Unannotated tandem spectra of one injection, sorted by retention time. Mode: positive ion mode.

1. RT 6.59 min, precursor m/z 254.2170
	239.1686, 230
	225.1547, 139
	210.1259, 138
	172.1811, 199
	172.1688, 999
	154.1621, 175
	95.0845, 243
	83.0849, 105
	81.0746, 109
	81.0695, 160

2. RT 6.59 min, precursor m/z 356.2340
	266.2142, 113
	250.1687, 54
	237.2100, 58
	196.1713, 74
	185.0939, 49
	166.1320, 53
	158.1161, 54
	138.1257, 65
	114.0918, 999
	100.1128, 59

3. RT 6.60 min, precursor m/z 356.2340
	311.2149, 96
	265.2386, 96
	196.1788, 75
	196.1677, 139
	177.1263, 75
	166.1186, 112
	138.1313, 146
	115.0937, 78
	114.0921, 999
	100.1141, 125

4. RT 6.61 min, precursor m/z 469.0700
	397.3190, 141
	326.2826, 127
	266.2159, 121
	227.1747, 119
	212.1767, 172
	196.1751, 157
	187.0026, 461
	149.0289, 125
	114.0932, 999
	100.1117, 122

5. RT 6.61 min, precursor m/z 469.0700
	279.2110, 165
	265.2355, 149
	265.1024, 131
	228.1628, 222
	196.1730, 130
	186.9992, 482
	115.0962, 123
	114.0972, 343
	114.0905, 999
	100.1132, 115

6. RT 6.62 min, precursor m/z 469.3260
	397.3051, 160
	378.3103, 128
	309.2536, 90
	266.2078, 153
	265.2304, 124
	265.1039, 92
	228.1592, 213
	196.1660, 89
	187.0006, 264
	114.0927, 999

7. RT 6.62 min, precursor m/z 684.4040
	668.4059, 180
	667.4014, 275
	253.1444, 227
	209.1233, 268
	177.1134, 469
	165.0921, 814
	133.0874, 999
	121.0721, 118
	121.0647, 441
	89.0596, 293

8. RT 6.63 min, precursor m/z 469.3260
	398.3159, 114
	397.3030, 135
	379.2955, 110
	296.2445, 152
	266.2089, 110
	196.1769, 232
	196.1677, 114
	187.0043, 222
	166.1322, 99
	114.0930, 999

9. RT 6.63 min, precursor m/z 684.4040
	684.4116, 596
	667.3923, 381
	275.1701, 243
	221.1418, 253
	177.1197, 224
	177.1087, 465
	165.0975, 924
	133.0854, 999
	121.0676, 661
	89.0621, 280

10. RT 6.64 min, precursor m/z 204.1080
	122.0617, 348
	106.0423, 28
	105.0341, 999
	104.0493, 25
	83.0885, 14
	83.0836, 18
	79.0601, 88
	79.0548, 374
	77.0466, 46
	77.0394, 210

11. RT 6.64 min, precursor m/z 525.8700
	493.3942, 195
	453.3538, 254
	368.9757, 208
	359.3117, 215
	341.2554, 235
	296.2428, 272
	268.2095, 193
	265.2263, 205
	227.1791, 186
	114.0919, 999

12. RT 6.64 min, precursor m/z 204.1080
	161.0495, 22
	122.0611, 430
	106.0394, 55
	105.0338, 999
	83.0865, 50
	80.0641, 14
	79.0552, 390
	77.0430, 35
	77.0380, 143
	55.0560, 22

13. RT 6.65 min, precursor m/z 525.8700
	425.3238, 250
	397.3102, 500
	352.7887, 999
	276.7443, 284
	276.7342, 293
	227.1829, 316
	215.0539, 247
	196.1707, 247
	114.0981, 492
	114.0895, 919

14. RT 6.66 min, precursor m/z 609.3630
	565.2957, 534
	479.1250, 465
	429.3429, 431
	387.8038, 422
	359.2870, 629
	353.4099, 422
	303.1681, 999
	263.0829, 508
	172.1256, 465
	131.0927, 448

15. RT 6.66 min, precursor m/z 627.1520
	609.1557, 72
	421.1100, 92
	265.1051, 686
	230.0469, 217
	229.0598, 256
	229.0461, 999
	207.0722, 133
	207.0634, 130
	149.0294, 105
	113.9765, 66

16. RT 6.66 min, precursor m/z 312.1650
	281.1862, 79
	281.1760, 84
	280.1716, 999
	249.1541, 105
	225.1273, 98
	211.1174, 159
	211.1081, 81
	210.0942, 196
	159.0861, 112
	88.1179, 59

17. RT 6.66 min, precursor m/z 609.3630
	511.2098, 999
	303.1692, 855

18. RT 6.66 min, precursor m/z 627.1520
	453.1200, 98
	421.1716, 62
	421.1144, 73
	403.0982, 62
	265.1062, 159
	230.0515, 93
	229.0470, 999
	207.0664, 168
	207.0596, 83
	149.0235, 74

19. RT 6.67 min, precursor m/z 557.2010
	471.1851, 410
	453.1740, 529
	386.1533, 126
	385.1579, 177
	385.1444, 476
	367.1361, 999
	299.1143, 614
	282.1090, 87
	281.1000, 733
	195.0629, 148

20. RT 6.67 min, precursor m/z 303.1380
	226.0420, 601
	221.1654, 485
	214.1427, 650
	211.1610, 776
	203.1495, 485
	172.1369, 538
	163.1518, 582
	133.1087, 475
	121.1141, 999
	107.0841, 553

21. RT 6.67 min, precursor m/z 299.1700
	253.1997, 213
	211.1473, 319
	185.1302, 559
	183.1150, 315
	159.1190, 283
	157.1040, 999
	145.0993, 266
	143.0885, 506
	109.1015, 277
	107.0868, 271

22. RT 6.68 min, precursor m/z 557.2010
	471.1848, 425
	454.1819, 100
	453.1732, 680
	385.1499, 547
	367.1374, 999
	357.3175, 101
	299.1100, 635
	281.1004, 690
	213.0746, 186
	195.0621, 200

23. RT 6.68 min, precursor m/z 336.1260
	318.2411, 90
	310.1558, 64
	309.1524, 78
	291.1357, 85
	255.1759, 88
	254.1796, 227
	174.0209, 999
	171.1166, 66
	147.0862, 69
	136.0393, 62

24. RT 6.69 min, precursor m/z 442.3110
	442.3083, 125
	424.3384, 159
	329.6609, 101
	175.1420, 161
	175.1315, 196
	128.0765, 127
	117.0916, 999
	99.0837, 143
	59.0511, 230
	59.0463, 108

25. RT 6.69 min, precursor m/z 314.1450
	216.1132, 266
	212.1142, 481
	211.1176, 204
	187.0741, 341
	152.0422, 235
	152.0340, 999
	138.0623, 402
	138.0524, 347
	105.0750, 193
	95.0874, 354

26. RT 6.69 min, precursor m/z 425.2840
	353.2820, 139
	284.1228, 124
	223.1406, 148
	220.9750, 999
	209.1659, 130
	202.9636, 867
	175.1309, 137
	117.0913, 881
	114.0930, 586
	83.0939, 172

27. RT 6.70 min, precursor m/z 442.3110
	342.2419, 111
	319.0223, 182
	258.1545, 79
	233.1713, 75
	209.0562, 110
	175.1352, 249
	117.0920, 999
	112.1207, 135
	59.0496, 258
	59.0452, 87

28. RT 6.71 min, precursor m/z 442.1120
	283.2194, 211
	276.1747, 218
	236.9413, 435
	175.1377, 343
	175.1278, 349
	174.9371, 227
	117.0974, 447
	117.0899, 999
	117.0840, 228
	115.0769, 192

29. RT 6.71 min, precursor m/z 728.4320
	711.4156, 855
	235.1317, 310
	209.1241, 509
	209.1137, 675
	177.1150, 823
	166.0918, 341
	165.0879, 734
	133.0850, 999
	121.0667, 695
	89.0583, 535

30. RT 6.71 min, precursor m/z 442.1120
	425.3199, 75
	327.0974, 89
	319.0218, 81
	319.0108, 74
	209.0679, 70
	175.1332, 266
	117.0918, 999
	60.0536, 75
	59.0496, 195
	57.0395, 72

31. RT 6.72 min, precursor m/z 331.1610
	295.1735, 79
	283.1716, 509
	266.1644, 200
	265.1591, 999
	250.1381, 100
	227.1072, 138
	190.0973, 122
	189.0917, 966
	175.0755, 201
	171.0794, 78

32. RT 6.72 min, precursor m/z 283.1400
	265.1604, 618
	250.1416, 136
	250.1311, 227
	236.1196, 116
	235.1170, 257
	189.0923, 999
	175.0761, 554
	171.0816, 716
	131.0882, 111
	128.0639, 161

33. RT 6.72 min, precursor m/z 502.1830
	461.1581, 47
	404.1039, 120
	403.1013, 999
	332.1232, 130
	331.1157, 584
	305.1081, 118
	297.9328, 44
	261.1048, 46
	229.0509, 96
	114.0933, 91

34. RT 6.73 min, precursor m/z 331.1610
	284.1779, 121
	283.1805, 175
	283.1693, 507
	266.1637, 111
	265.1581, 948
	250.1809, 116
	250.1349, 159
	201.1124, 111
	189.0930, 999
	175.0784, 114

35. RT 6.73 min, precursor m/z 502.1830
	479.2588, 45
	444.1655, 63
	404.1105, 241
	403.1022, 999
	391.1306, 61
	331.1179, 696
	305.1028, 58
	297.9373, 93
	252.9609, 44
	207.0665, 61

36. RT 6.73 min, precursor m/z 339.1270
	321.2262, 999
	310.2577, 349
	263.1249, 370
	253.0817, 500
	239.1658, 310
	169.1012, 340
	161.1380, 300
	135.1132, 450
	101.0556, 410
	79.0587, 380

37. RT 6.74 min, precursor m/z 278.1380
	260.1901, 20
	260.1669, 84
	232.1773, 32
	232.1677, 79
	218.1564, 27
	201.0468, 999
	178.0966, 27
	173.0478, 25
	151.0950, 38
	150.0925, 549

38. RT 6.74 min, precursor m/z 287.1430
	273.1688, 315
	270.2193, 304
	270.1994, 266
	205.1049, 999
	205.0872, 659
	199.1514, 266
	183.0195, 310
	161.1325, 283
	119.0905, 261
	119.0820, 277

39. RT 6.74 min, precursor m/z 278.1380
	260.1664, 102
	232.1738, 74
	219.1666, 33
	201.0477, 999
	183.0343, 26
	178.0946, 30
	173.0583, 31
	159.0468, 30
	150.0919, 539
	105.0324, 52

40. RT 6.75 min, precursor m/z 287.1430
	206.1000, 150
	205.0953, 999
	189.1702, 117
	165.0321, 105
	145.1016, 129
	135.1189, 111
	124.1367, 228
	119.0808, 100
	107.0824, 170
	105.0706, 378

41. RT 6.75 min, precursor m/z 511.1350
	305.1017, 16
	287.0881, 78
	266.1095, 83
	265.1077, 999
	247.0569, 22
	246.0621, 12
	207.0652, 225
	189.0547, 12
	149.0245, 235

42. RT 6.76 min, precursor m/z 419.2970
	379.3114, 174
	331.1916, 190
	320.2314, 227
	302.2156, 147
	220.1302, 145
	209.1477, 193
	196.1682, 185
	184.1739, 999
	114.0984, 275
	114.0894, 593

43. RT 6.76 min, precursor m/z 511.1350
	305.1031, 13
	287.0893, 78
	266.1112, 97
	265.1069, 999
	247.0599, 33
	208.0687, 13
	207.0664, 226
	189.0628, 12
	189.0513, 12
	149.0242, 234

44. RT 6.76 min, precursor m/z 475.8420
	410.8474, 381
	358.2726, 246
	309.2559, 243
	296.2398, 334
	210.1582, 245
	184.1728, 791
	166.1357, 351
	114.0923, 999
	107.0906, 302
	100.1187, 268

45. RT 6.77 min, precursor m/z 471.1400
	266.1122, 20
	265.1076, 425
	208.0678, 24
	207.0647, 487
	189.0655, 21
	189.0522, 27
	161.0572, 20
	150.0284, 41
	149.0233, 999
	121.0293, 18

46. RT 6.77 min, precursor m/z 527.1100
	469.1277, 62
	389.1808, 61
	367.2209, 56
	266.1130, 219
	265.1088, 999
	230.0606, 89
	229.0468, 99
	207.0750, 80
	207.0659, 181
	149.0252, 140

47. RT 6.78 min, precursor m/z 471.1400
	266.1121, 45
	265.1073, 455
	208.0707, 50
	207.0648, 444
	189.0567, 44
	161.0606, 31
	150.0283, 36
	149.0235, 999

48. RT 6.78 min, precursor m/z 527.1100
	525.2717, 39
	421.2245, 34
	266.1198, 65
	266.1084, 37
	265.1088, 999
	207.0696, 174
	149.0314, 40
	149.0233, 117
	149.0175, 38
	147.1187, 31

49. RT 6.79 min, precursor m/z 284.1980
	204.9826, 100
	166.1233, 483
	160.9925, 91
	149.0242, 117
	139.1124, 108
	138.1291, 999
	121.1024, 281
	100.1206, 110
	100.1135, 132
	93.0721, 303

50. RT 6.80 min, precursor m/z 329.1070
	287.2328, 395
	227.1107, 999
	199.0753, 957
	183.0245, 375
	155.0934, 427
	148.1196, 406
	133.0624, 427
	117.0708, 448
	105.0745, 593
	91.0583, 385

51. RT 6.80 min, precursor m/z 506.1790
	266.1108, 75
	265.1073, 999
	208.0768, 34
	208.0627, 13
	207.0658, 527
	189.0564, 14
	161.0598, 13
	150.0276, 21
	149.0238, 488

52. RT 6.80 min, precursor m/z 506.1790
	266.1199, 29
	266.1088, 86
	265.1068, 999
	208.0678, 44
	207.0654, 478
	189.0546, 15
	150.0281, 26
	149.0234, 480

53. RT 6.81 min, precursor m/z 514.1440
	353.1983, 237
	353.1764, 999
	268.1178, 241
	267.1165, 729
	266.1104, 600
	265.1070, 648
	209.0770, 219
	208.0704, 202
	207.0638, 234
	149.0239, 322

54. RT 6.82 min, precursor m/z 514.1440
	456.1284, 539
	353.1696, 417
	268.1165, 625
	267.1169, 999
	266.1107, 728
	265.1050, 310
	209.0748, 554
	207.0717, 573
	207.0626, 279
	149.0286, 614

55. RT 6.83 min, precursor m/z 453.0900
	305.0984, 999
	266.2247, 96
	265.1055, 202
	248.0618, 209
	247.0583, 640
	208.0702, 137
	207.0695, 447
	207.0585, 230
	149.0245, 836
	114.0892, 109

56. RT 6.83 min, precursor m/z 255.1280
	241.1907, 485
	240.1766, 914
	226.1550, 899
	225.1454, 706
	213.1552, 550
	160.9927, 550
	149.1358, 711
	135.0818, 999
	121.1012, 507
	109.0999, 484

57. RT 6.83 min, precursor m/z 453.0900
	306.1020, 184
	305.1020, 989
	265.1178, 155
	265.1041, 271
	264.0533, 104
	263.0807, 112
	247.0706, 147
	247.0567, 542
	207.0664, 686
	149.0260, 999

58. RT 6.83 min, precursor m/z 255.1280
	240.1752, 364
	238.1560, 301
	227.1669, 260
	212.1453, 999
	199.1388, 329
	185.1222, 258
	171.1144, 431
	145.0131, 359
	111.0824, 348
	93.9920, 255

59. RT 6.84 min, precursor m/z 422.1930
	322.0988, 589
	321.2604, 671
	268.1219, 986
	233.2149, 671
	213.0639, 767
	186.0924, 589
	181.0224, 685
	139.0671, 547
	112.1124, 876
	105.0737, 999

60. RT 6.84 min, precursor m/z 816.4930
	816.4930, 999
	800.4741, 162
	799.4756, 360
	353.2299, 62
	177.1194, 76
	177.1091, 81
	166.0914, 64
	165.0921, 115
	133.0869, 169
	121.0641, 71

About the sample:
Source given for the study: cover crops
Study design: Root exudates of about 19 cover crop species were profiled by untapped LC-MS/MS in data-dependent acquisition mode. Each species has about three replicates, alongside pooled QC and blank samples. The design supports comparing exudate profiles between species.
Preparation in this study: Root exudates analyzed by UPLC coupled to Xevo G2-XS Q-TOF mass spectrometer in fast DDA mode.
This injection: material: root exudate
Title: CoverCrop RootExudates LCMS/MS DDA
